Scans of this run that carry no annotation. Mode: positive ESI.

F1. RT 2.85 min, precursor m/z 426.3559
           mass/charge  RelativeIntensity (%)
               57.0775                      2
               89.0547                      5
               93.0742                      2
              100.1128                      7
              121.0640                     18
              139.0755                      3
              165.0891                     12
              209.1193                      7
              227.1291                     89
              297.2085                     16
              339.2452                     18
              353.2717                      9
              409.3207                      2
              409.3379                      2
              426.3559                    100

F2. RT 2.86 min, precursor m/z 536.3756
           mass/charge  RelativeIntensity (%)
               57.0712                      4
               89.0603                      4
               93.0722                      2
              103.0425                      2
              113.0581                      1
              121.0648                      7
              133.0853                      8
              135.0770                      3
              177.1209                      1
              233.1903                      9
              277.2112                      4
              281.0424                      3
              281.0526                     11
              322.2524                      1
              415.7338                     10
              471.8046                     23
              527.8588                     13
              534.6584                      4
              536.3754                    100

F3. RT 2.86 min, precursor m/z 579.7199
           mass/charge  RelativeIntensity (%)
               87.0474                      4
              103.0448                      5
              121.0626                      2
              133.0841                      9
              135.0881                      2
              147.0779                      4
              191.0899                      4
              219.1125                      1
              233.1907                      7
              235.1339                      4
              277.2206                      9
              321.2461                      2
              323.7338                      4
              367.7599                      1
              450.2622                      4
              562.3977                     33
              579.7196                    100

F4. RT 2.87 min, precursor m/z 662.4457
           mass/charge  RelativeIntensity (%)
               89.0603                      1
              103.0368                      1
              121.0667                      1
              131.0724                      1
              133.0874                      4
              147.0806                      2
              149.0974                      1
              165.0926                      1
              175.0968                      1
              177.1128                      2
              191.1052                      1
              209.1191                      1
              233.1880                      3
              235.1334                      1
              259.2080                      2
              273.2196                      1
              277.2174                      4
              321.2435                      1
              327.2020                      1
              330.7206                      1
              352.7377                      2
              362.3218                      1
              374.7444                      2
              449.2576                      1
              532.3747                      1
              546.3697                      2
              547.3712                      3
              564.3686                      1
              597.8687                      1
              599.3974                      2
              620.4436                      1
              644.4614                      1
              645.4771                      4
              653.9341                      7
              660.3384                      1
              662.4473                    100

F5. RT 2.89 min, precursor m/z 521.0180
           mass/charge  RelativeIntensity (%)
               57.0715                      4
              133.0889                      9
              211.1239                      4
              277.2088                      4
              277.2229                     17
              521.0229                    100

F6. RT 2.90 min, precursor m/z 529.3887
           mass/charge  RelativeIntensity (%)
               57.0722                      6
               87.0477                      1
               89.0601                      2
              119.0491                      1
              121.0617                      3
              133.0852                      4
              135.0773                      2
              147.0782                      2
              149.0957                      1
              163.1109                      2
              165.0909                      2
              175.0944                      1
              177.1126                      3
              177.1283                      2
              191.1090                      1
              221.1373                      2
              233.1886                      2
              243.1528                      2
              277.2156                      5
              309.1900                      2
              315.1783                      3
              316.1833                      1
              319.2289                      1
              321.2394                      2
              389.3404                      3
              399.2668                      1
              400.2297                      1
              408.7496                      8
              409.2800                      1
              453.3110                      1
              464.8123                     19
              503.3074                      1
              512.4005                      4
              520.8749                      7
              527.7004                      2
              529.3879                    100

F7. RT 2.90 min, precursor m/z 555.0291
           mass/charge  RelativeIntensity (%)
               57.0728                      6
               87.0460                      2
               89.0591                      2
              113.0593                      3
              121.0649                      6
              133.0816                      2
              147.0805                      4
              161.0443                      3
              165.0950                      7
              191.0992                      2
              233.1887                      9
              259.2061                      4
              277.2159                      5
              322.2442                      4
              392.7478                      3
              555.0305                    100

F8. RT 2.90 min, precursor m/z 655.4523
           mass/charge  RelativeIntensity (%)
              133.0839                      3
              175.0964                      3
              233.1905                      2
              277.2192                      2
              337.0202                      5
              394.0925                      2
              525.1945                      5
              526.1840                     13
              576.3955                      2
              581.2416                      8
              582.2452                     32
              638.3066                    100
              646.9500                      5
              655.4465                     61

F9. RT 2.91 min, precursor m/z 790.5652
           mass/charge  RelativeIntensity (%)
              133.0826                      1
              165.0940                      1
              177.1115                      1
              184.0726                      1
              221.1374                      1
              233.1887                      1
              261.2192                      1
              275.2343                      1
              289.2529                      1
              291.1982                      1
              335.2102                      1
              345.3023                      1
              389.3564                      1
              447.3462                      1
              549.2990                      1
              573.3539                      1
              661.4097                      4
              772.5403                      1
              773.5364                     11
              790.5649                    100

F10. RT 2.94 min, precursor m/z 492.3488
           mass/charge  RelativeIntensity (%)
               57.0704                      5
               87.0520                      2
               89.0579                      1
              133.0850                      2
              147.0667                      2
              163.0208                      3
              177.1114                      1
              235.1223                      6
              277.2222                      3
              427.7651                      4
              427.7826                      2
              475.2896                      1
              475.3050                     10
              483.8441                      2
              492.3480                    100

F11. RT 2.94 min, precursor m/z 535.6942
           mass/charge  RelativeIntensity (%)
               57.0714                     10
              103.0380                      3
              121.0617                      5
              133.0832                      7
              165.0916                      2
              175.0988                      2
              233.1785                      3
              233.1857                      4
              233.1992                      3
              234.1938                      5
              277.2058                      1
              277.2304                      3
              321.2410                      3
              323.7249                      3
              518.3414                      2
              518.3664                     19
              535.6930                    100

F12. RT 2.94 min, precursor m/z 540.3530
           mass/charge  RelativeIntensity (%)
               57.0709                      4
               89.0624                      9
              115.0521                      2
              118.0715                      3
              121.0677                      7
              132.0896                      1
              133.0875                      3
              159.0785                      6
              165.0961                      4
              175.0145                     14
              233.1900                     11
              235.1203                      4
              277.2128                      5
              321.2486                      7
              484.1928                     10
              540.3545                    100

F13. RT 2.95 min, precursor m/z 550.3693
           mass/charge  RelativeIntensity (%)
               87.0448                      4
              119.0839                      6
              120.0899                      1
              120.0969                      2
              121.0663                      3
              133.0860                      7
              147.0820                      6
              165.0910                      5
              177.1226                      2
              233.1808                      5
              265.1299                      1
              277.2096                      2
              277.2210                      3
              382.1927                      3
              399.2101                      5
              533.2847                     41
              550.3707                    100

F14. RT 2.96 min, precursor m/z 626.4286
           mass/charge  RelativeIntensity (%)
               88.1160                     17
              609.3640                     88
              617.8809                     89
              617.9200                    100

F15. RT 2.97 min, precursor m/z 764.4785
           mass/charge  RelativeIntensity (%)
               57.0713                      1
               89.0603                      1
              103.0373                      1
              121.0631                      1
              131.0688                      1
              133.0838                      2
              145.0479                      1
              147.0787                      1
              165.0890                      1
              177.1130                      2
              233.1931                      1
              259.2008                      1
              263.1984                      1
              277.2187                      4
              278.2089                      1
              337.1425                      1
              375.3194                      1
              427.2938                      1
              476.7970                      1
              491.7973                      1
              498.7823                      1
              593.3771                      2
              635.4066                      2
              648.4357                      1
              746.5296                      4
              747.5472                      5
              747.5701                      1
              747.6010                      1
              755.9832                      1
              762.0298                      1
              764.4777                    100

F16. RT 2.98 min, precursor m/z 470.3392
           mass/charge  RelativeIntensity (%)
               57.0747                      3
               89.0624                      6
              121.0611                     10
              177.1028                      5
              209.1160                      6
              327.2093                      4
              389.3515                      8
              405.7631                     20
              453.3702                     22
              461.8133                     22
              470.3395                    100

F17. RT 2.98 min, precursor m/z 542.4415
           mass/charge  RelativeIntensity (%)
              121.0672                     20
              133.0866                     21
              147.0631                      4
              197.1170                     25
              265.1413                     39
              271.1484                     59
              283.1613                     15
              343.1763                     22
              377.2789                     44
              383.2802                     64
              383.2928                     12
              395.2669                     36
              427.3052                     12
              482.2068                     13
              507.3954                    100
              507.4245                     48
              542.4450                     80

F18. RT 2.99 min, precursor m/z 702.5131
           mass/charge  RelativeIntensity (%)
               89.0612                      1
              131.0695                      1
              133.0840                      1
              133.1021                      1
              177.1103                      1
              221.1467                      1
              261.2220                      4
              275.2363                      3
              277.2091                      1
              289.2423                      2
              289.2598                      1
              309.1906                      1
              345.3106                      1
              447.3429                      3
              461.2342                      1
              573.3564                     10
              685.4857                     15
              700.2571                      1
              702.5123                    100

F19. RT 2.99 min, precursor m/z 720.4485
           mass/charge  RelativeIntensity (%)
               89.0601                      1
              121.0615                      1
              133.0857                      2
              148.0833                      1
              165.0915                      1
              177.1066                      2
              182.0829                      1
              205.0801                      1
              222.1595                      1
              233.1842                      1
              233.1942                      1
              249.1005                      1
              267.1180                      1
              277.2140                      4
              277.2235                      1
              293.1201                      1
              321.2427                      1
              335.2169                      2
              376.3309                      1
              425.7733                      1
              476.7751                      1
              549.3390                      2
              591.3745                      4
              702.5054                      1
              702.5479                      3
              703.4560                      4
              703.5319                      9
              720.4548                    100

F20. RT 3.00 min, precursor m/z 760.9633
           mass/charge  RelativeIntensity (%)
              147.0651                      2
              233.1873                      7
              235.1137                      1
              277.2201                      3
              407.2129                      2
              491.3745                      2
              519.2372                      5
              631.3516                      2
              631.3798                      7
              725.4687                      2
              743.4778                      3
              760.9675                    100

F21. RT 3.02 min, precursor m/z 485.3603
           mass/charge  RelativeIntensity (%)
               57.0719                     10
               89.0582                      3
              113.1328                      2
              119.0893                      4
              121.0630                      2
              133.0844                      6
              147.0777                      1
              149.1065                      1
              163.0778                      1
              165.0853                      4
              177.1115                      2
              177.1335                      1
              199.1284                      1
              207.1423                      1
              209.1220                      4
              221.1425                      1
              233.1961                      2
              235.1428                      3
              253.1426                      2
              255.1598                      1
              259.2091                      1
              261.2177                      2
              272.1541                      1
              277.2127                      5
              341.1953                      1
              356.2453                      3
              364.7273                      7
              365.2271                      1
              389.3414                      4
              420.7861                     17
              421.2951                      3
              468.3753                      4
              476.8481                     10
              476.8632                      2
              483.8067                      2
              485.3657                    100

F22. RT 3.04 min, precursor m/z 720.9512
           mass/charge  RelativeIntensity (%)
               89.0590                      1
              121.0636                      1
              133.0884                      2
              147.0794                      2
              159.0832                      1
              161.0438                      1
              165.0874                      2
              175.0972                      1
              177.1107                      2
              178.1133                      1
              191.1040                      1
              209.1125                      1
              233.1879                      4
              234.1963                      1
              247.2044                      1
              249.0949                      1
              262.2162                      1
              265.1602                      1
              276.2482                      1
              277.2173                      4
              278.2240                      2
              297.1596                      1
              321.2397                      1
              337.1520                      1
              470.2923                      1
              521.3057                      1
              549.3451                      1
              591.4161                      1
              605.4304                      1
              647.4567                      2
              656.3784                      1
              702.9761                      1
              703.5253                      8
              718.1778                      1
              718.1929                      3
              720.9531                    100

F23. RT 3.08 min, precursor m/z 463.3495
           mass/charge  RelativeIntensity (%)
               57.0704                      3
               57.0790                      2
               89.0584                      2
              113.1296                      1
              113.1365                      1
              121.0637                      1
              131.0750                      1
              133.0832                      4
              135.0861                      1
              147.0809                      1
              149.0959                      4
              177.1073                      3
              177.1308                      1
              209.1203                      1
              221.1444                      1
              233.1927                      3
              277.2119                      6
              281.0526                      2
              299.1817                      2
              309.1805                      2
              334.2020                      2
              342.7128                      1
              353.2142                      2
              389.3311                      4
              397.2390                      1
              398.7718                      9
              403.2592                      1
              446.1145                      2
              454.8365                      4
              463.3489                    100

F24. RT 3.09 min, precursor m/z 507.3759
           mass/charge  RelativeIntensity (%)
               57.0740                      6
               89.0617                      1
              121.0629                      2
              133.0856                      3
              147.0768                      1
              149.0974                      1
              163.1169                      1
              165.0909                      5
              173.0993                      1
              177.1113                      3
              221.1388                      2
              233.1951                      4
              277.2141                      8
              322.2431                      2
              323.7359                      1
              353.2063                      4
              386.7281                      1
              386.7434                      3
              387.2168                      1
              388.2437                      2
              389.3444                      7
              442.7884                      4
              442.8016                     13
              447.2395                      3
              447.2794                      4
              459.2945                      2
              498.8624                      5
              507.3760                    100

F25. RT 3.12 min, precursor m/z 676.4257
           mass/charge  RelativeIntensity (%)
               57.0714                      1
               89.0611                      1
              121.0615                      1
              121.0685                      1
              133.0834                      4
              135.0853                      1
              147.0661                      1
              147.0807                      1
              161.0452                      1
              165.0957                      2
              177.1136                      1
              233.1868                      4
              277.2168                      6
              311.1518                      1
              321.2495                      3
              376.3310                      2
              447.2557                      2
              502.3449                      3
              546.3793                      2
              547.3794                      1
              560.3827                      3
              561.3896                      8
              616.1802                     31
              659.4592                      2
              659.4861                      4
              659.5107                     10
              674.2944                      2
              676.4283                    100

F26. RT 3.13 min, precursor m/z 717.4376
           mass/charge  RelativeIntensity (%)
              233.1865                      6
              717.4392                    100

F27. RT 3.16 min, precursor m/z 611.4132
           mass/charge  RelativeIntensity (%)
               57.0728                      2
               89.0584                      2
              121.0640                      1
              131.0697                      1
              133.0878                      1
              147.0829                      1
              165.0943                      1
              177.1151                      1
              209.1303                      2
              219.1740                      1
              233.1969                      1
              263.2040                      3
              275.2364                      3
              277.2162                      1
              426.1432                      5
              594.3740                      7
              602.9194                      6
              611.4105                    100

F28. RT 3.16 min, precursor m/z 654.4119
           mass/charge  RelativeIntensity (%)
              233.1874                      3
              261.2316                      2
              277.2149                      5
              393.0840                      5
              525.1702                     16
              581.2351                     32
              581.2731                      3
              581.2969                      3
              637.2611                      6
              637.3021                    100
              654.4095                     95

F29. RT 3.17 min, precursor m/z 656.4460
           mass/charge  RelativeIntensity (%)
               87.0452                      4
               89.0594                      2
              121.0672                      1
              123.0757                      1
              131.0686                      1
              131.0777                      1
              133.0859                      1
              147.0786                      1
              159.0669                      3
              175.0916                      2
              177.1137                      4
              219.1698                      1
              223.1336                      1
              234.1890                      3
              271.1516                      1
              277.2092                      3
              321.2344                      2
              327.1965                      2
              562.3949                      3
              583.2459                      6
              639.3107                      8
              639.3336                      1
              647.4040                      3
              647.4363                      4
              656.4417                    100

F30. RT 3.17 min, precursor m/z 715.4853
           mass/charge  RelativeIntensity (%)
               89.0631                      2
              121.0693                      3
              131.0729                      1
              133.0821                      2
              147.0829                      2
              165.0934                      2
              175.0951                      2
              221.1467                      5
              277.2169                      1
              278.2223                      2
              303.2224                      2
              367.2806                      1
              371.1738                      3
              715.4760                    100

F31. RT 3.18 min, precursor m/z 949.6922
           mass/charge  RelativeIntensity (%)
              602.3631                      6
              603.3621                      3
              604.3521                     10
              605.3693                      3
              913.6076                      4
              949.6896                    100

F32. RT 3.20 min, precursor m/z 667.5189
           mass/charge  RelativeIntensity (%)
               88.0825                      4
              278.2164                      5
              309.2078                     33
              323.2309                     25
              353.2404                      3
              365.2380                      2
              607.4989                     18
              607.5252                      2
              650.4221                      5
              650.4437                      1
              667.5204                    100

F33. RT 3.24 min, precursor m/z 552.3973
           mass/charge  RelativeIntensity (%)
               57.0772                      2
              119.0503                      1
              133.0886                      6
              135.0763                      1
              161.0949                      3
              165.0924                     10
              175.0926                      7
              177.1127                      4
              273.2226                     15
              275.2257                      4
              277.2220                      7
              315.1830                      5
              427.3125                     12
              444.3218                      5
              471.3328                      5
              487.8112                      8
              488.3450                      6
              488.3653                     14
              515.3575                     10
              532.3859                      5
              543.8815                     21
              544.3982                      2
              552.3906                    100

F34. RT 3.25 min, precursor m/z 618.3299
           mass/charge  RelativeIntensity (%)
               57.0744                      3
               87.0443                      1
              121.0649                      3
              131.0714                      2
              133.0845                      3
              147.0792                      2
              149.0980                      1
              163.1111                      1
              165.0906                      2
              175.1001                      1
              177.1099                      2
              179.0685                      1
              191.1048                      1
              193.1205                      1
              209.1112                      2
              233.1931                      5
              235.1282                      2
              247.2061                      1
              277.2154                     11
              303.2319                      2
              321.2405                      2
              353.2184                      1
              374.7440                      1
              429.2329                      1
              473.2852                      1
              497.7857                      3
              553.8414                      3
              555.3415                      1
              599.3887                      1
              609.9015                      2
              616.4451                      6
              618.3290                    100

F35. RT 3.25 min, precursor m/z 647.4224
           mass/charge  RelativeIntensity (%)
               57.0718                      1
               87.0449                      1
               89.0612                      1
              121.0638                      2
              131.0687                      1
              133.0857                      1
              147.0790                      1
              149.0946                      1
              163.1111                      1
              165.0908                      2
              175.0968                      1
              177.1132                      1
              191.0943                      1
              205.0688                      1
              209.1176                      1
              233.1899                      4
              249.0985                      1
              259.2060                      1
              277.2162                      5
              279.1567                      1
              303.2318                      1
              321.2430                      1
              381.7378                      1
              403.7520                      1
              425.7631                      1
              447.7755                      1
              469.7910                      1
              526.7877                      1
              582.8381                      1
              613.3564                      1
              633.3085                      1
              645.3604                      1
              647.4221                    100

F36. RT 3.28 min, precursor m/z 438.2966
           mass/charge  RelativeIntensity (%)
               57.0758                      5
              113.0007                     19
              169.0249                     75
              419.9434                      6
              421.2712                    100

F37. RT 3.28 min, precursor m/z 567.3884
           mass/charge  RelativeIntensity (%)
               57.0730                      4
              121.0647                      2
              133.0871                      6
              135.0831                      2
              159.0629                      1
              165.0911                      3
              175.0933                      1
              233.1960                      2
              253.1064                      6
              263.1985                      2
              502.8127                      6
              558.8915                      3
              567.3845                    100

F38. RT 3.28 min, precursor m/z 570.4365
           mass/charge  RelativeIntensity (%)
               57.0707                      1
              103.0732                      1
              121.0680                      5
              133.0933                      1
              163.0970                      4
              179.0675                      1
              191.0879                      4
              233.1928                      4
              329.1617                     21
              441.2830                     44
              553.4062                     40
              570.4348                    100

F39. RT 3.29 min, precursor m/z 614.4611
           mass/charge  RelativeIntensity (%)
               57.0710                      1
               89.0604                      1
              119.0729                      1
              133.0845                      4
              147.0650                      1
              149.0983                      1
              163.0979                      4
              165.0880                      1
              165.1007                      1
              177.1143                      3
              191.0935                      1
              209.1118                      3
              223.0963                      2
              227.1257                      1
              247.1687                      2
              267.1136                      1
              267.1309                      1
              277.2080                      2
              291.1932                      1
              335.2134                      1
              373.1854                     26
              467.3087                      4
              485.3075                     43
              579.4209                      2
              597.4300                     16
              597.4610                      1
              612.4968                      2
              614.4597                    100

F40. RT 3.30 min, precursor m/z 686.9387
           mass/charge  RelativeIntensity (%)
               57.0716                      5
              121.0719                     11
              133.0814                      6
              135.0856                     16
              165.0880                     17
              236.1148                      5
              277.2215                     31
              559.3954                     24
              671.5121                      9
              686.9434                    100

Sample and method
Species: Rattus norvegicus
Treatment: rest (no exercise)
Strain: high capacity runner (HCR)
Method: positive mode
Material: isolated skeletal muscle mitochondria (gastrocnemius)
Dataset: Metabolomics Workbench ST000671 - GNPS - LCR/HCR rat mitochondrial study
Tags: Metabolomics Workbench, ST000671, MS analysis
Accession: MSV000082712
